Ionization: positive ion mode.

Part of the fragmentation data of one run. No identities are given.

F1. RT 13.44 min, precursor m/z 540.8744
productMz: [200.9506,200.9787,225.0525,226.0544,226.9493,226.9876,227.0487,268.9501,270.9750,308.9327,327.2055,336.9211,362.9343,402.8996,404.9176,469.8003,470.9915,489.8065]
height: [97,24,28,18,71,21,16,18,15,19,78,100,23,16,15,20,14,17]

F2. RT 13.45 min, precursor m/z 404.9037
productMz: [200.9540,207.1932,222.1189,225.0508,227.1410,230.9171,248.9054,251.2050,267.0989,272.9430,284.0453,292.1046,300.8366,339.0181,339.0342,379.0201,386.0566,403.1899]
height: [100,27,23,66,27,27,28,23,48,45,23,25,27,39,47,30,24,35]

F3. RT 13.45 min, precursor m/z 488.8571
productMz: [203.0781,216.9231,225.1061,226.9506,238.8992,282.8946,284.9077,284.9467,284.9593,301.2069,302.1603,308.9950,322.9617,352.9004,360.7164,381.7944,439.0573,443.2150]
height: [19,86,10,100,9,14,9,12,19,12,11,10,13,20,10,13,10,9]

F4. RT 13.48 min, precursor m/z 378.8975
productMz: [195.1220,211.1940,216.9229,222.8587,226.8895,234.9448,237.8763,240.9070,251.0441,252.8736,256.8875,267.0978,282.8984,295.9211,296.9331,313.0440,338.9645,338.9786]
height: [100,23,25,22,72,23,42,26,25,42,23,32,25,21,24,21,24,31]

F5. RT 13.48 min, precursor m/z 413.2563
productMz: [220.9372,225.0549,226.9509,227.1397,228.9464,229.9992,232.9017,234.2373,277.9587,288.9249,301.1407,301.1660,344.1360,345.0739,352.0356,368.0532,387.9910,395.2908]
height: [18,46,100,23,16,19,22,17,16,22,22,19,17,47,17,24,34,21]

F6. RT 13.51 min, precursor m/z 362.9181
productMz: [199.9878,205.9018,220.0317,225.0546,226.0521,226.8937,226.9513,226.9751,229.0321,244.0437,246.1238,246.8977,254.8844,260.9888,261.8922,295.9579,308.9327,361.2806]
height: [7,8,7,21,13,9,100,10,7,6,6,7,13,7,8,7,6,7]

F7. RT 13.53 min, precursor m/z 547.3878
productMz: [216.9209,225.0539,226.9521,243.9422,298.9466,305.1396,305.1949,306.1454,318.7964,323.1464,336.7951,346.9503,419.3573,426.8072,479.2393,489.8017,522.0581,522.0738]
height: [7,20,15,5,5,100,6,13,4,29,5,4,7,5,10,6,5,7]

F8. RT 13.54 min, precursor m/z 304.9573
productMz: [194.9864,205.1272,209.1147,216.0760,216.0872,218.9953,237.8822,242.1915,245.1195,245.1370,246.1196,246.1502,250.1895,255.1509,260.9814,272.0819,285.0110,287.1652]
height: [9,9,10,9,5,7,8,6,100,19,20,8,8,9,10,11,6,7]

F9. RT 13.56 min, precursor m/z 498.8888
productMz: [225.0552,225.0888,226.0461,226.9521,226.9889,227.9476,228.9590,240.1553,254.8929,283.1735,288.9241,293.0320,294.9387,294.9637,304.9625,361.0168,362.9177,362.9308]
height: [23,3,3,100,3,3,5,3,2,6,3,3,11,3,3,7,5,5]

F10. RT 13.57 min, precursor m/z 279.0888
productMz: [195.0056,196.9880,197.0266,201.0466,201.0635,202.0519,202.9992,203.0235,203.0431,203.0727,209.0903,210.1231,218.0211,219.0610,219.0814,220.0772,261.1050,277.1477]
height: [11,8,12,100,14,6,25,8,7,16,7,10,10,75,8,10,7,7]

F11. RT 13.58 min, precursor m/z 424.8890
productMz: [203.0702,218.9183,220.9368,225.0567,226.9558,239.1525,242.1629,245.0850,245.1177,245.1529,246.1196,246.1743,288.9227,331.9218,344.8918,347.9661,357.1437,359.2207]
height: [12,6,11,3,3,10,3,2,100,8,15,2,21,3,2,3,8,2]

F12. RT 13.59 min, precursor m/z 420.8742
productMz: [216.9264,218.8701,218.9208,225.0596,226.9497,226.9684,227.9908,228.9580,239.1464,240.1091,250.8582,275.9745,284.9635,322.9611,341.2682,347.1000,394.9075,395.0109]
height: [62,17,23,36,100,43,13,12,16,12,12,15,15,17,19,19,14,16]

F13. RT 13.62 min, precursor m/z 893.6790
productMz: [216.9268,225.0602,226.9534,226.9785,242.9230,263.2409,288.9232,294.9870,357.9144,361.0333,362.9283,362.9426,429.0593,430.9121,437.1976,486.9021,488.8550,566.8837]
height: [10,6,100,6,10,9,10,9,6,5,7,8,7,14,5,6,5,5]

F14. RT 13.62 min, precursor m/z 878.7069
productMz: [200.9523,226.9510,288.9194,430.9166,575.5034,576.5059,597.4591,597.4775,597.4925,598.4960,599.4995,599.5067,600.4958,601.5128,621.4631,621.4896,622.4973,875.7941]
height: [21,100,19,16,82,41,22,54,51,33,16,15,31,16,15,51,17,14]

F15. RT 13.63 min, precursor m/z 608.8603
productMz: [198.9569,200.9530,225.0519,226.9526,226.9784,265.0451,268.0507,309.2722,311.0371,318.9816,336.9282,361.0208,362.9138,362.9254,379.0108,404.9099,405.9221,472.9044]
height: [11,53,30,100,22,15,12,12,25,11,51,21,10,16,12,31,10,33]

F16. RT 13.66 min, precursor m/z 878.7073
productMz: [226.9534,263.2332,303.2314,575.4989,576.5086,577.5192,597.4825,597.5246,598.4937,599.5022,600.5150,601.5085,602.5114,621.4877,622.4993,875.7774,875.7869,875.7964]
height: [36,11,12,79,52,18,100,11,45,55,25,9,10,65,21,10,14,13]

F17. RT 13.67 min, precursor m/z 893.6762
productMz: [198.9544,200.9523,225.0639,226.9497,226.9726,227.9537,242.9258,256.9562,361.0143,362.9279,410.8691,430.9206,487.8994,498.9008,498.9170,518.9436,557.4290,762.8094]
height: [7,7,9,100,7,15,6,7,7,9,8,14,5,8,7,6,5,6]

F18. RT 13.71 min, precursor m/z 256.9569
productMz: [195.1104,198.1262,198.9501,208.1750,214.0645,219.0972,219.2287,221.0775,224.1655,230.8334,233.9464,239.1471,240.0997,240.1234,254.7378]
height: [56,47,94,56,50,31,78,100,59,31,91,91,75,78,28]

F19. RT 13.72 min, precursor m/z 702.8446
productMz: [198.9570,200.9538,225.0535,226.9526,227.9641,304.9621,353.0313,362.9161,362.9292,362.9460,430.9156,431.9162,457.8898,466.8200,470.9152,496.9947,498.9001,566.8864]
height: [14,8,7,100,5,5,8,7,17,6,48,10,5,5,5,5,18,12]

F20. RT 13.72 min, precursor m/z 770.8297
productMz: [200.9531,216.9279,225.0527,226.9525,227.9549,243.9278,256.9972,288.9059,294.9373,362.9161,362.9366,420.8810,430.9154,432.8299,498.9066,524.4736,566.8865,634.8885]
height: [7,4,10,100,8,5,5,4,10,7,9,4,17,5,13,6,10,9]

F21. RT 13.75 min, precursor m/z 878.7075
productMz: [226.9520,263.2365,303.2293,575.5039,576.5116,577.5093,577.5148,578.5334,597.4866,597.5438,598.4949,599.5069,600.5036,601.5035,602.5234,621.4849,622.4984,875.7783]
height: [43,13,16,94,36,22,20,7,100,7,39,72,23,9,10,68,25,17]

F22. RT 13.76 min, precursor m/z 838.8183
productMz: [198.9580,216.9318,226.9511,227.9781,270.9761,288.9211,361.0251,362.9260,420.8645,420.8803,430.9131,450.8825,498.8970,566.8893,634.8824,664.7593,702.8824,703.8868]
height: [9,10,100,6,7,11,10,18,7,8,20,8,7,13,7,7,12,7]

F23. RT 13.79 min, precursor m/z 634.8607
productMz: [220.9342,225.0430,225.0564,226.9511,227.0537,268.9022,294.9192,294.9361,301.2201,328.8528,361.0096,361.0277,362.9259,383.0368,430.9183,437.1782,457.8893,498.8961]
height: [6,9,38,100,8,10,10,21,7,7,7,22,88,7,32,9,9,13]

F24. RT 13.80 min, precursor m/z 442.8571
productMz: [199.1099,202.8970,226.9508,232.9033,236.9129,241.1754,265.0304,282.9689,290.8711,306.8993,307.9234,311.9292,314.1909,365.2485,383.7952,386.8752,387.9840,441.2958]
height: [28,30,100,27,33,28,28,31,29,33,30,32,28,32,29,29,29,80]

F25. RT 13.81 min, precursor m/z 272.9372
productMz: [204.9582,214.0377,217.0199,217.0875,219.1720,219.1947,224.9661,225.0499,225.0947,226.0580,226.0718,237.1792,250.1629,255.1729,256.2573,258.0739,259.1423,270.1688]
height: [22,16,18,16,7,18,7,100,5,5,13,5,5,7,14,5,17,16]

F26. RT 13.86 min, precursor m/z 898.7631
productMz: [226.9531,242.9227,253.9468,263.2356,265.2516,284.9968,337.2775,339.2892,362.9259,430.9148,472.9251,599.5085,600.5095,601.5182,601.5556,602.5291,603.5251,881.7679]
height: [51,11,4,11,16,4,7,7,7,4,4,61,23,100,18,42,12,6]

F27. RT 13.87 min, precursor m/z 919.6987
productMz: [198.9556,200.9514,200.9621,216.9215,226.9524,242.9230,256.9624,267.9253,294.9436,361.0262,362.9253,430.9123,482.9055,498.8957,508.8535,783.6717,809.9089,917.7112]
height: [12,11,9,8,100,9,9,8,10,11,34,17,9,8,10,10,9,8]

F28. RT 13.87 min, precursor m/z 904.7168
productMz: [225.0467,226.9514,242.9269,352.9007,361.0287,362.9241,430.9201,599.5125,600.5052,601.5081,601.5313,602.5213,603.5204,604.5331,621.4861,622.4774,623.4987,624.5042]
height: [10,100,12,7,9,16,21,12,11,19,28,14,18,13,26,11,41,13]

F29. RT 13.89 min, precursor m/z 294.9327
productMz: [194.9992,199.9208,203.0719,208.0623,213.9974,225.0538,225.0685,226.1524,226.9538,226.9690,238.0594,249.1929,251.2390,262.1475,263.0330,276.2667,293.1731,293.2098]
height: [13,12,33,13,12,71,33,9,100,33,12,11,12,14,11,12,21,11]

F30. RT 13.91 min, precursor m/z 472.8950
productMz: [200.9525,200.9783,225.0551,226.7490,226.8938,226.9505,242.9254,250.8900,268.9121,289.9242,293.0435,294.9215,323.8283,328.9806,336.9259,361.0247,379.0135,383.0069]
height: [100,13,29,9,12,47,12,17,12,10,15,33,9,9,18,8,13,8]

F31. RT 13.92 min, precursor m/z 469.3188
productMz: [200.9574,226.9506,238.2295,245.1217,265.0403,266.9052,272.9436,283.1740,291.7987,293.9258,294.9187,303.3110,308.9220,314.8111,320.8354,326.1989,350.3374,469.3249]
height: [47,40,13,75,13,17,13,100,13,13,16,13,13,21,14,15,13,62]

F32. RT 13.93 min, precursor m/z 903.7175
productMz: [226.9513,228.9538,362.9286,430.9094,599.5027,600.4891,600.5047,600.5244,601.5123,601.5304,602.5256,603.5276,621.4837,623.4952,624.5069,899.7950,900.7961,901.7932]
height: [100,15,29,14,19,14,19,21,26,19,44,24,39,49,22,14,17,17]

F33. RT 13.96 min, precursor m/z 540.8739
productMz: [200.9532,220.9274,225.0519,226.9524,226.9681,265.0428,268.0949,294.9149,311.0378,327.2031,327.2120,330.8434,335.0208,336.9276,407.0119,472.9918,475.1506,485.8122]
height: [100,13,68,64,28,12,13,12,29,30,25,15,12,98,13,13,16,12]

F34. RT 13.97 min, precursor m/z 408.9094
productMz: [195.1213,200.9567,204.9979,218.8753,218.9218,226.0718,226.9527,263.9002,271.8930,272.9452,273.9435,284.8819,310.8622,339.0351,362.2007,379.0030,393.0875,406.3262]
height: [86,18,19,21,34,17,100,18,30,43,18,18,19,38,18,18,19,46]

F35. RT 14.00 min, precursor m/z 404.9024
productMz: [195.1231,198.9573,199.1337,200.9535,200.9707,216.9387,220.9319,226.9518,234.8956,251.1784,304.9555,309.1211,324.9918,336.9328,345.0027,357.8295,359.2498,365.1754]
height: [52,29,20,100,25,19,18,60,18,18,18,18,20,31,20,20,20,18]

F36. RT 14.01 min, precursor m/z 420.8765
productMz: [216.9197,216.9350,216.9500,216.9996,218.9219,220.9342,226.9503,226.9669,239.1528,242.9187,309.1669,323.9660,329.1528,341.2626,352.9022,355.0164,365.0087,405.3058]
height: [99,18,35,16,40,25,100,24,41,15,19,27,16,15,22,27,16,17]

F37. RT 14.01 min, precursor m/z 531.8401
productMz: [198.9509,216.9219,225.0506,226.9532,265.0429,280.8726,280.8769,294.9299,327.0126,329.2093,329.2200,336.7988,361.7953,381.8005,471.7906,471.8092,489.7868,489.8047]
height: [15,20,37,100,16,16,22,18,18,26,16,15,15,15,21,14,16,26]

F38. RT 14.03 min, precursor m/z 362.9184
productMz: [208.8890,219.1358,225.0533,225.0681,226.9519,226.9714,227.0511,227.0626,251.0644,261.1348,294.9792,295.8896,295.9589,299.1902,307.2642,310.8730,313.2229,361.3284]
height: [8,9,39,14,100,16,9,9,9,12,8,9,13,12,9,8,12,16]

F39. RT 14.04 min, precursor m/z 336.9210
productMz: [200.9763,202.9210,208.8812,221.0366,222.9090,224.8789,225.0539,226.2146,245.1190,262.8915,267.1379,268.9951,277.1376,277.1605,295.9266,303.3026,305.1881,335.2658]
height: [22,24,47,21,25,21,100,28,72,24,22,27,25,23,72,50,21,21]

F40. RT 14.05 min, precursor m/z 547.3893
productMz: [211.0201,211.0373,225.0551,226.9526,226.9743,272.9090,305.1394,305.1577,306.1397,318.7894,323.1510,324.1567,336.8008,346.8531,361.0247,381.7975,471.7978,489.8074]
height: [9,7,9,35,12,7,100,17,15,8,43,8,14,7,8,9,12,19]

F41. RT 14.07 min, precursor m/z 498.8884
productMz: [200.9525,215.1410,216.9229,225.0526,226.0517,226.9521,227.9476,227.9579,283.1637,283.1736,293.0463,294.9419,336.7952,361.0297,362.8553,362.9262,362.9455,454.9483]
height: [3,2,2,24,3,100,2,2,3,4,3,10,2,6,2,11,2,2]

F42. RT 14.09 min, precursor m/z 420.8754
productMz: [204.9628,211.0673,213.0780,216.9234,225.0528,225.0970,225.1659,226.9550,226.9699,239.1518,245.1138,270.9821,272.9512,285.0912,293.8104,319.9778,394.9951,419.2457]
height: [13,13,13,50,19,13,13,100,35,17,21,13,13,13,13,15,21,16]

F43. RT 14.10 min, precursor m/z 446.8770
productMz: [207.0567,225.0577,226.9487,226.9783,240.9019,242.9259,242.9521,243.9356,267.1104,280.8976,287.1368,294.9135,308.8867,311.1160,325.9612,330.3676,341.3220,379.0954]
height: [15,21,100,26,32,53,13,40,14,22,13,13,29,14,14,13,14,14]

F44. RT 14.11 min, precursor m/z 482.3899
productMz: [203.0715,210.9804,216.9208,225.0557,225.1360,226.9546,262.9226,264.9582,278.8975,280.8931,283.1768,286.9319,298.9775,367.0738,369.9741,381.7975,395.3640,465.3840]
height: [14,15,26,12,9,33,10,9,10,13,100,10,11,10,15,11,10,12]

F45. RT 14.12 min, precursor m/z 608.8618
productMz: [200.9528,216.9213,225.0477,226.0542,226.9533,226.9900,242.9299,288.9191,311.0305,336.9203,336.9336,361.0280,404.9119,430.9169,472.8999,472.9194,473.9203,540.8831]
height: [92,16,48,22,80,16,29,25,20,100,58,27,82,16,55,28,19,21]

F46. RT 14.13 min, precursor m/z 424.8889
productMz: [203.0691,218.9223,220.9345,221.9388,226.9523,239.1481,245.1187,245.2433,246.1174,246.1327,247.1215,288.9220,288.9567,289.9242,357.0105,359.1714,367.2730,392.2776]
height: [17,4,12,3,10,12,100,2,5,6,4,17,3,3,2,2,3,2]

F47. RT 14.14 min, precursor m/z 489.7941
productMz: [200.9530,216.9197,220.9342,225.0551,226.9377,226.9537,232.9069,284.9917,288.9251,292.9452,325.1260,327.0164,352.9023,355.0108,356.9106,371.0111,394.9897,428.7985]
height: [23,73,27,59,30,100,28,35,47,18,24,22,26,34,31,17,20,28]

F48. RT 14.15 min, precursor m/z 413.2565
productMz: [220.9391,225.0580,226.9503,232.9033,239.1519,246.9146,258.1280,260.9258,269.0146,278.9033,318.0666,335.9024,343.1311,353.0173,360.3358,387.9811,411.3315,411.3734]
height: [33,34,100,35,26,25,20,35,30,35,31,20,27,28,19,35,19,28]

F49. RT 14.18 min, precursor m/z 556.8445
productMz: [200.9529,216.9247,225.0569,225.0699,226.9510,226.9844,243.2314,257.2468,288.9272,336.8075,336.9284,352.9064,361.0227,362.9306,371.2376,420.8828,444.9817,487.7963]
height: [23,54,46,23,100,14,15,20,20,17,18,48,19,22,19,16,20,18]

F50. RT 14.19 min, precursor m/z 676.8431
productMz: [198.9546,200.9522,204.9580,220.9388,225.0516,226.9519,242.9267,317.0600,327.0926,336.9252,362.9246,404.8930,404.9192,430.9037,472.9026,486.9702,540.8876,576.0121]
height: [14,36,8,8,10,100,13,7,8,14,21,8,7,9,17,10,12,7]

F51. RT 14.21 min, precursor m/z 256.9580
productMz: [198.9566,210.1143,211.0584,217.0244,227.1688,229.9343,239.7986,240.0950,242.1821,242.2511,244.0820,255.1216,255.1338,255.1901]
height: [84,48,48,58,87,94,29,58,81,74,97,68,90,100]

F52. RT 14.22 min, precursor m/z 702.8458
productMz: [200.9500,225.0547,226.0518,226.9525,227.9532,242.9227,253.9445,293.0418,294.9409,362.9269,367.0383,379.0305,383.0121,430.9129,431.9165,498.9038,502.8098,566.8892]
height: [6,16,7,100,6,8,4,5,6,31,5,5,5,68,7,15,4,10]

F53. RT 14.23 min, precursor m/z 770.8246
productMz: [198.9567,200.9529,216.9289,225.0593,226.0532,226.9525,226.9748,226.9922,244.9222,315.0247,362.9254,362.9388,430.9041,430.9238,431.9149,498.9018,566.8865,634.8727]
height: [10,7,10,12,4,100,8,4,4,4,9,4,6,5,5,21,9,5]

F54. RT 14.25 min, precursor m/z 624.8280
productMz: [200.9518,216.9410,225.0493,226.9511,267.0992,293.0365,352.8958,357.0064,361.0276,362.9181,362.9326,374.9307,420.8735,420.8904,426.9046,430.9174,488.8732,569.3887]
height: [24,14,57,100,10,11,23,10,14,15,33,11,17,24,11,20,12,10]

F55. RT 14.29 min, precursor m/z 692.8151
productMz: [200.9495,216.9270,218.9291,218.9523,220.9378,225.0544,226.0552,226.9508,241.0293,242.9238,288.9215,362.9313,395.0063,420.8745,422.8807,424.9059,430.9181,576.5192]
height: [8,8,9,8,11,27,8,100,8,19,9,11,9,9,9,8,13,8]

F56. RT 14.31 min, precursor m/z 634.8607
productMz: [198.9566,200.9504,225.0497,226.9515,280.8999,294.9422,295.9396,296.9515,361.0237,362.9257,363.9321,402.9753,416.8791,430.9174,431.9161,497.0072,498.8983,620.7828]
height: [4,7,6,100,4,11,4,4,11,48,7,4,4,26,6,4,14,4]

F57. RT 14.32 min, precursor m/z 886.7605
productMz: [226.9531,226.9701,263.2358,319.2607,336.9294,362.9264,362.9308,362.9363,430.8945,430.9145,498.9001,589.5193,590.5223,591.5313,599.4959,599.5291,599.5859,600.5040]
height: [98,19,19,9,8,8,15,9,9,14,9,100,32,15,50,22,9,17]

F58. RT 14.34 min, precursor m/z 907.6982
productMz: [200.9524,225.0557,226.9506,226.9763,253.9484,283.7952,284.9489,284.9930,288.9196,294.9366,335.0233,362.9052,362.9224,430.9186,442.8607,498.9044,632.9858,770.8878]
height: [8,7,100,11,6,5,7,6,9,7,9,7,39,19,6,7,5,6]

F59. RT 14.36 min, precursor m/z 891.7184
productMz: [200.9507,225.0563,226.9530,263.2363,264.2393,362.9264,430.9200,472.9021,589.5129,589.5374,590.5273,591.5343,599.5192,600.4935,601.5093,611.5044,887.7898,888.7921]
height: [11,17,100,12,10,10,22,11,30,18,19,10,14,10,10,30,11,15]

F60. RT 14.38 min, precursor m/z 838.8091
productMz: [216.9280,225.0553,226.9534,227.9576,294.9207,362.9261,362.9468,382.9620,416.9494,430.9120,430.9327,565.5156,566.8731,566.8947,702.8599,703.8596,703.8660,703.9362]
height: [7,12,100,6,6,19,6,4,5,17,7,5,7,13,8,6,4,4]

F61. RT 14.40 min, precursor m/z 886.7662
productMz: [216.9220,226.9521,245.2248,263.2379,294.9327,337.2757,337.2997,362.9268,430.9109,589.5209,590.5264,591.5272,592.5385,599.5044,600.5075,600.5445,601.5119,869.7609]
height: [11,38,7,16,6,7,5,4,7,100,24,11,4,61,20,5,5,9]

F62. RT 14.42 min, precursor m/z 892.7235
productMz: [216.9219,216.9312,226.9524,227.9572,294.9293,294.9746,404.9193,430.9103,589.5123,590.5236,591.5225,599.4996,611.4976,611.5297,612.5623,621.4664,621.4978,622.4895]
height: [9,8,100,8,7,6,7,15,32,16,6,25,10,6,6,9,19,6]

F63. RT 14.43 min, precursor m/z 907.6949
productMz: [198.9480,200.9481,225.0481,226.9510,242.9256,352.9237,361.0271,362.9090,362.9250,362.9348,363.9264,430.9162,444.9785,498.9004,616.8681,634.8708,688.8129,770.8603]
height: [7,8,5,100,5,5,14,6,9,9,6,10,6,7,6,5,5,5]

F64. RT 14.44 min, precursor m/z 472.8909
productMz: [200.9509,206.9884,218.8654,225.0603,226.9539,226.9694,265.1750,268.9398,268.9800,294.9249,336.9159,336.9262,336.9331,337.0584,379.0281,413.2713,452.8391,470.3305]
height: [100,6,7,7,33,11,6,10,8,15,10,12,11,6,10,8,9,7]

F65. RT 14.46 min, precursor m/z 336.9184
productMz: [196.9171,198.9933,200.9546,200.9828,208.8848,225.0538,245.1146,250.9941,266.9853,267.1204,268.2725,271.1006,271.8775,278.9064,295.2659,303.1938,319.0638,321.2907]
height: [21,21,22,30,39,100,82,19,20,26,22,23,23,20,20,21,24,22]

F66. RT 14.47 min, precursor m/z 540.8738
productMz: [200.9520,216.9265,225.0541,226.9525,226.9722,227.9595,270.9771,306.8922,327.2038,336.9048,336.9247,356.9035,362.9265,404.9126,407.0222,440.9685,485.8074,523.4183]
height: [100,11,36,59,12,17,15,14,32,11,54,11,11,11,15,11,11,11]

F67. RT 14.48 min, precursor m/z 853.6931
productMz: [225.0546,226.9535,227.9533,228.9517,242.9283,270.9807,362.9184,430.9069,498.9061,553.5186,575.5016,576.5024,577.5074,597.4800,599.5043,612.8499,850.7817,853.6823]
height: [13,100,11,11,13,8,13,19,8,10,12,16,9,11,8,7,16,22]

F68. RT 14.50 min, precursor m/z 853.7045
productMz: [198.9565,200.9554,216.9253,226.9510,242.9249,242.9432,288.9152,294.9390,362.9237,430.9112,551.4973,551.5295,552.5094,575.4890,575.5240,597.4722,597.4923,850.7642]
height: [23,10,12,100,9,9,12,11,29,22,9,8,11,9,9,13,16,9]

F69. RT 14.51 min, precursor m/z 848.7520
productMz: [226.9527,226.9805,239.2394,242.9253,263.2409,267.9237,294.9464,313.2740,362.9226,395.0034,551.5039,551.5640,552.5044,575.5033,575.5580,576.5056,576.5295,577.5110]
height: [99,8,9,13,10,17,9,11,13,7,50,9,12,100,14,30,10,15]

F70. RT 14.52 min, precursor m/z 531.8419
productMz: [198.9566,200.9532,225.0523,226.9539,262.9207,265.0466,288.9206,304.8893,314.8129,336.7970,349.8391,394.8791,399.8054,418.9901,418.9959,471.7901,472.7877,489.8013]
height: [41,86,93,100,35,24,27,25,29,34,27,25,26,32,23,58,25,80]

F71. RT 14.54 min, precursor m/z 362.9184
productMz: [210.1320,222.8405,225.0510,225.9088,226.0627,226.9505,226.9842,228.9581,243.0524,249.9160,253.9079,267.1980,280.9066,295.9594,316.8774,319.1596,324.0019,334.9352]
height: [6,4,38,8,4,100,5,5,4,4,5,5,5,16,4,5,5,4]

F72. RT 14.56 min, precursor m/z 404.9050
productMz: [200.9500,200.9698,220.8842,225.0530,238.8874,259.0709,303.9246,311.0350,322.9667,330.2535,331.7547,337.8101,339.0633,345.8990,360.3199,369.3618,372.3599,379.9185]
height: [100,14,15,22,14,13,13,19,14,13,16,14,15,13,21,15,15,13]

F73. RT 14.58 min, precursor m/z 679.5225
productMz: [200.9527,216.9231,226.9521,226.9689,226.9741,253.1918,267.0991,288.9189,307.2412,362.9359,369.0149,377.3225,378.3219,420.8754,472.8901,495.2673,663.4509,663.4648]
height: [49,15,100,30,26,14,25,13,14,13,11,23,13,16,11,14,20,20]

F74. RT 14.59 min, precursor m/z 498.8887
productMz: [200.9546,225.0530,226.0581,226.9518,226.9893,227.9535,228.9574,283.1733,293.0430,294.9399,295.1396,314.8533,361.0274,362.0405,362.8565,362.9245,364.9561,497.3703]
height: [2,21,4,100,2,3,4,2,7,7,2,2,11,2,2,10,2,2]
